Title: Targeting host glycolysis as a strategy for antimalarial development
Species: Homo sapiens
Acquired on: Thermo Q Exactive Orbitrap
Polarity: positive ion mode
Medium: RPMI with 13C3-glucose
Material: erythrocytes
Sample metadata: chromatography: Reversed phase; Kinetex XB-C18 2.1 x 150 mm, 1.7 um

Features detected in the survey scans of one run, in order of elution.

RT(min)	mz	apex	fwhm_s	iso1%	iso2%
1.93	720.570	1.2e5	4	-	-
1.94	143.034	1.1e5	4	-	-
1.95	81.015	3.7e5	18	-	-
1.96	90.508	3.6e5	15	-	-
1.96	185.965	3.3e5	15	-	-
1.96	140.951	3.1e5	14	-	-
1.96	180.947	2.3e5	15	-	-
1.96	208.981	2.0e5	15	-	-
1.96	198.957	1.4e5	15	-	-
1.96	258.960	1.3e5	11	-	-
1.96	225.939	1.0e5	5	-	-
1.96	183.081	8.5e4	6	-	-
1.97	149.956	2.1e5	11	-	-
1.97	117.006	2.1e5	13	-	-
1.97	112.967	2.0e5	13	-	-
1.97	126.972	1.7e5	15	-	-
1.97	128.971	1.4e5	14	-	-
1.97	153.959	1.2e5	10	-	-
1.97	235.169	1.2e5	6	-	-
1.97	155.143	1.1e5	9	-	-
1.98	134.956	1.8e5	7	-	-
1.98	246.931	1.5e5	13	-	-
1.98	137.923	8.8e4	5	-	-
1.99	172.977	3.8e5	17	-	-
1.99	219.973	3.1e5	11	-	-
1.99	118.006	2.9e5	11	-	-
1.99	221.973	2.8e5	11	-	-
1.99	213.959	2.7e5	18	-	-
1.99	117.960	2.7e5	14	-	-
1.99	112.018	2.5e5	15	-	-
1.99	193.954	2.5e5	15	-	-
1.99	168.940	2.4e5	15	-	-
1.99	118.968	2.2e5	15	-	-
1.99	154.967	1.7e5	14	-	-
1.99	135.928	1.7e5	14	-	-
1.99	153.936	1.6e5	15	-	-
1.99	152.952	1.6e5	13	-	-
1.99	217.106	1.4e5	7	-	-
1.99	178.925	1.3e5	11	-	-
1.99	211.944	1.3e5	11	-	-
1.99	227.983	1.3e5	4	-	-
1.99	127.039	1.1e5	18	-	-
1.99	101.509	1.1e5	5	-	-
1.99	155.934	1.1e5	11	-	-
1.99	336.877	1.0e5	10	-	-
1.99	312.876	1.0e5	8	-	-
1.99	168.962	9.9e4	11	-	-
1.99	165.091	9.9e4	4	-	-
1.99	117.103	9.5e4	8	-	-
2.00	196.957	2.9e5	16	-	-
2.00	167.954	2.8e5	15	-	-
2.00	281.900	2.6e5	11	-	-
2.00	176.953	2.5e5	9	-	-
2.00	209.944	2.4e5	15	-	-
2.00	467.802	2.2e5	9	-	-
2.00	168.917	2.0e5	13	-	-
2.00	125.964	1.8e5	15	-	-
2.00	283.897	1.8e5	10	-	-
2.00	159.962	1.7e5	13	-	-
2.00	301.888	1.6e5	7	-	-
2.00	109.001	1.6e5	8	-	-
2.00	182.962	1.5e5	13	-	-
2.00	209.965	1.4e5	14	-	-
2.00	299.889	1.4e5	11	-	-
2.00	72.938	1.3e5	11	-	-
2.00	439.806	1.2e5	6	-	-
2.00	194.436	1.2e5	9	-	-
2.00	168.450	1.2e5	8	-	-
2.00	144.988	1.1e5	8	-	-
2.00	171.960	1.1e5	8	-	-
2.00	141.127	9.8e4	10	-	-
2.00	114.957	9.3e4	5	-	-
2.00	112.956	7.9e4	7	-	-
2.01	176.928	3.3e5	20	-	-
2.01	148.933	3.1e5	18	-	-
2.01	133.927	3.0e5	13	-	-
2.01	237.960	2.5e5	12	-	-
2.01	118.943	2.0e5	11	-	-
2.01	201.008	1.9e5	14	-	-
2.01	145.955	1.9e5	13	-	-
2.01	91.505	1.8e5	12	-	-
2.01	355.855	1.6e5	11	-	-
2.01	135.926	1.5e5	6	-	-
2.01	126.925	1.5e5	15	-	-
2.01	78.014	1.5e5	16	-	-
2.01	136.953	1.3e5	11	-	-
2.01	177.956	1.2e5	12	-	-
2.02	151.938	3.1e5	14	-	-
2.02	293.855	2.8e5	12	-	-
2.02	90.948	2.6e5	20	-	-
2.02	280.868	2.4e5	10	-	-
2.02	163.965	2.3e5	14	-	-
2.02	223.989	2.2e5	13	-	-
2.02	111.969	2.0e5	15	-	-
2.02	140.996	1.9e5	15	-	-
2.02	140.962	1.9e5	13	-	-
2.02	175.942	1.7e5	10	-	-
2.02	89.941	1.7e5	44	-	-
2.02	255.376	1.4e5	12	-	-
2.02	181.951	1.3e5	10	-	-
